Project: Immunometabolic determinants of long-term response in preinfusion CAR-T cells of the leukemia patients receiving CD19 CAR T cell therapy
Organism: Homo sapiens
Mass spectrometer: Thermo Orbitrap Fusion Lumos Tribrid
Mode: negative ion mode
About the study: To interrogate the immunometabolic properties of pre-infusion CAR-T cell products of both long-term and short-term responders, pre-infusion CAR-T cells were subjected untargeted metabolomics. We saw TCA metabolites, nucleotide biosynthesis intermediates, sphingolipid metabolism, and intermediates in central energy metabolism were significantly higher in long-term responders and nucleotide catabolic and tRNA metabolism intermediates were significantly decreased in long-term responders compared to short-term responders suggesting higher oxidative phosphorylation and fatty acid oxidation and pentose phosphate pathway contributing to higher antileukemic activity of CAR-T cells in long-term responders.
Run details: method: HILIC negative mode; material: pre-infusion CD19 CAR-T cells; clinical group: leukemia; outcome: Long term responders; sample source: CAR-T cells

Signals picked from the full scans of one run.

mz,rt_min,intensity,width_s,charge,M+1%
115.040,2.58,3.1e5,4,-,-
202.046,2.58,7.4e4,9,-,-
202.115,2.58,4.3e4,11,-,-
85.006,2.59,3.2e4,8,-,-
169.850,2.61,1.0e5,42,-,-
162.042,2.61,5.1e4,73,-,-
135.950,2.63,5.0e4,26,-,-
112.990,2.64,1.4e5,14,-,-
112.999,2.68,2.9e5,13,-,-
235.954,2.68,3.5e4,51,-,-
202.089,2.69,2.9e5,8,-,-
178.844,2.70,3.7e4,17,-,-
121.029,2.71,3.1e5,8,-,-
94.981,2.71,2.4e5,39,-,-
202.054,2.71,1.0e5,9,-,-
119.976,2.71,7.6e4,76,-,-
112.983,2.71,6.1e4,19,-,-
121.029,2.75,3.0e5,3,-,-
201.685,2.75,9.0e4,20,-,-
167.852,2.75,6.7e4,36,-,-
202.476,2.75,5.6e4,10,-,-
180.842,2.76,3.5e4,18,-,-
80.919,2.76,3.5e4,20,-,-
140.986,2.76,3.0e4,103,-,-
87.009,2.76,3.3e5,11,-,-
112.999,2.76,2.8e5,6,-,-
112.989,2.76,1.3e5,10,-,-
341.966,2.76,1.2e5,70,-,-
165.894,2.79,3.2e4,44,-,-
222.077,2.79,3.1e4,108,-,-
215.015,2.80,1.3e5,191,-,-
202.473,2.80,8.8e4,7,-,-
202.119,2.80,3.3e4,7,-,-
202.047,2.82,6.4e4,7,-,-
113.994,2.83,8.8e4,5,-,-
121.030,2.84,3.2e5,9,-,-
201.687,2.84,4.4e4,6,-,-
112.999,2.85,2.8e5,2,-,-
202.061,2.87,2.0e5,7,-,-
165.019,2.87,2.0e5,135,1,10
229.144,2.87,4.1e4,145,-,-
202.055,2.88,9.7e4,9,-,-
89.024,2.90,2.8e5,18,-,-
112.999,2.90,2.8e5,2,-,-
138.941,2.90,4.7e4,13,-,-
139.064,2.90,3.0e4,106,-,-
93.009,2.91,2.9e5,7,-,-
202.058,2.92,1.8e5,3,-,-
163.896,2.92,3.0e4,47,-,-
112.990,2.93,1.1e5,5,-,-
112.982,2.93,4.3e4,3,-,-
156.999,2.96,4.2e4,157,-,-
113.994,2.97,7.6e4,5,-,-
116.934,3.00,2.9e5,3,-,-
121.029,3.00,3.2e5,5,-,-
97.041,3.01,5.0e4,157,-,-
202.046,3.02,8.6e4,7,-,-
113.994,3.02,7.1e4,4,-,-
202.109,3.02,4.8e4,14,-,-
94.981,3.03,2.5e5,17,-,-
149.987,3.03,3.8e4,68,-,-
158.945,3.04,3.8e4,17,-,-
116.934,3.05,3.2e5,5,-,-
112.999,3.07,2.8e5,5,-,-
202.058,3.07,2.5e5,3,-,-
202.049,3.07,5.9e4,5,-,-
202.475,3.08,8.8e4,4,-,-
121.030,3.08,3.0e5,5,-,-
138.941,3.08,4.9e4,14,-,-
202.031,3.08,3.3e4,9,-,-
111.031,3.08,3.0e4,86,-,-
113.994,3.09,6.6e4,5,-,-
121.030,3.10,3.0e5,5,-,-
112.989,3.10,1.1e5,6,-,-
201.681,3.10,5.6e4,5,-,-
202.037,3.10,3.6e4,3,-,-
93.009,3.12,2.9e5,10,-,-
287.979,3.13,1.1e5,26,-,-
264.940,3.14,4.6e4,151,-,-
116.934,3.15,2.9e5,5,-,-
113.994,3.15,6.2e4,5,-,-
178.292,3.15,4.5e4,10,-,-
121.029,3.16,3.0e5,4,-,-
211.098,3.16,3.1e4,162,-,-
201.685,3.17,7.5e4,14,-,-
248.080,3.17,3.9e4,60,-,-
135.950,3.17,3.8e4,10,-,-
288.009,3.18,9.2e4,11,-,-
85.006,3.18,3.8e4,12,-,-
93.009,3.19,2.7e5,50,-,-
288.001,3.19,8.0e4,7,-,-
135.948,3.19,3.1e4,44,-,-
112.990,3.20,1.1e5,20,-,-
102.028,3.20,2.9e4,79,-,-
116.934,3.22,2.5e5,4,-,-
186.113,3.22,5.1e4,74,-,-
202.045,3.23,5.7e4,4,-,-
243.006,3.23,4.4e4,135,-,-
158.947,3.23,3.6e4,14,-,-
113.994,3.24,5.9e4,3,-,-
202.057,3.24,1.8e5,6,-,-
202.473,3.24,9.3e4,11,-,-
121.029,3.26,3.1e5,10,-,-
202.099,3.26,1.4e5,3,-,-
202.061,3.27,2.6e5,12,-,-
94.981,3.27,2.4e5,8,-,-
89.024,3.29,2.8e5,22,-,-
113.994,3.30,5.3e4,3,-,-
135.951,3.32,3.2e4,14,-,-
202.050,3.34,6.8e4,18,-,-
186.077,3.34,3.8e4,175,-,-
295.085,3.34,3.3e4,125,-,-
116.934,3.35,2.2e5,2,-,-
317.160,3.35,3.0e4,119,-,-
129.056,3.36,2.8e5,11,1,10
228.160,3.36,1.4e5,169,-,-
277.184,3.36,3.5e4,154,-,-
117.929,3.37,2.9e5,12,-,-
113.994,3.37,5.5e4,12,-,-
208.984,3.38,3.6e4,211,-,-
178.292,3.39,3.9e4,7,-,-
251.148,3.39,3.3e4,148,-,-
202.090,3.41,3.3e5,4,-,-
116.934,3.44,1.7e5,19,-,-
300.968,3.44,5.7e4,37,-,-
202.477,3.44,5.3e4,4,-,-
138.944,3.44,2.9e4,28,-,-
202.061,3.45,2.1e5,2,-,-
339.927,3.45,4.4e4,43,-,-
202.103,3.46,8.2e4,7,-,-
271.119,3.46,2.9e4,135,-,-
336.899,3.49,5.2e4,42,-,-
215.051,3.49,4.4e4,175,-,-
202.113,3.49,4.2e4,16,-,-
163.018,3.49,7.4e4,41,-,-
117.929,3.50,2.3e5,2,-,-
115.040,3.51,3.2e5,6,-,-
112.990,3.51,9.9e4,14,-,-
135.950,3.51,3.0e4,19,-,-
204.942,3.51,2.9e4,14,-,-
112.990,3.54,9.0e4,2,-,-
85.007,3.54,4.2e4,12,-,-
115.040,3.55,3.0e5,6,-,-
113.994,3.55,4.9e4,57,-,-
178.037,3.55,2.9e4,21,-,-
112.989,3.56,1.2e5,6,-,-
224.093,3.56,3.4e4,97,-,-
163.040,3.57,3.3e4,34,-,-
125.900,3.57,3.1e4,7,-,-
267.090,3.58,1.2e5,165,-,-
201.683,3.58,8.9e4,6,-,-
258.921,3.58,6.1e4,38,-,-
238.913,3.59,3.6e4,40,-,-
138.988,3.60,1.8e5,47,-,-
220.147,3.60,4.3e4,98,-,-
213.113,3.60,3.3e4,106,-,-
157.051,3.61,9.4e4,259,-,-
121.029,3.62,2.9e5,10,-,-
241.108,3.62,4.9e4,140,-,-
333.003,3.62,3.1e4,63,-,-
178.291,3.62,2.9e4,5,-,-
94.981,3.63,3.0e5,38,-,-
202.061,3.63,2.2e5,6,-,-
198.955,3.63,1.7e5,41,-,-
276.932,3.63,6.9e4,41,-,-
161.936,3.63,5.1e4,39,-,-
137.991,3.63,4.6e4,46,-,-
88.015,3.63,3.1e4,22,-,-
121.030,3.64,2.7e5,4,-,-
202.093,3.64,2.7e5,73,-,-
117.929,3.64,2.3e5,34,-,-
202.099,3.64,1.2e5,4,-,-
202.476,3.64,8.3e4,13,-,-
202.106,3.64,6.5e4,7,-,-
136.007,3.64,4.8e4,43,-,-
197.958,3.64,4.0e4,37,-,-
89.814,3.64,3.5e4,97,-,-
241.002,3.64,3.3e4,31,-,-
221.155,3.65,1.7e5,126,-,-
227.129,3.65,3.4e4,87,-,-
278.987,3.65,3.4e4,224,-,-
246.046,3.65,3.1e4,26,-,-
92.059,3.65,1.4e5,57,-,-
79.957,3.65,4.9e4,62,-,-
164.984,3.65,4.3e4,32,-,-
249.021,3.65,3.1e4,26,-,-
222.991,3.66,3.5e4,42,-,-
112.990,3.67,9.1e4,5,-,-
302.928,3.67,4.1e4,27,-,-
307.947,3.67,3.4e4,35,-,-
291.200,3.67,3.1e4,117,-,-
165.047,3.68,7.9e4,37,-,-
202.061,3.69,2.3e5,4,-,-
105.017,3.69,8.1e4,37,-,-
138.941,3.69,3.5e4,15,-,-
125.900,3.69,3.4e4,55,-,-
82.030,3.70,5.9e4,213,-,-
351.112,3.71,3.3e4,100,-,-
115.040,3.72,3.2e5,4,-,-
202.052,3.72,5.1e4,5,-,-
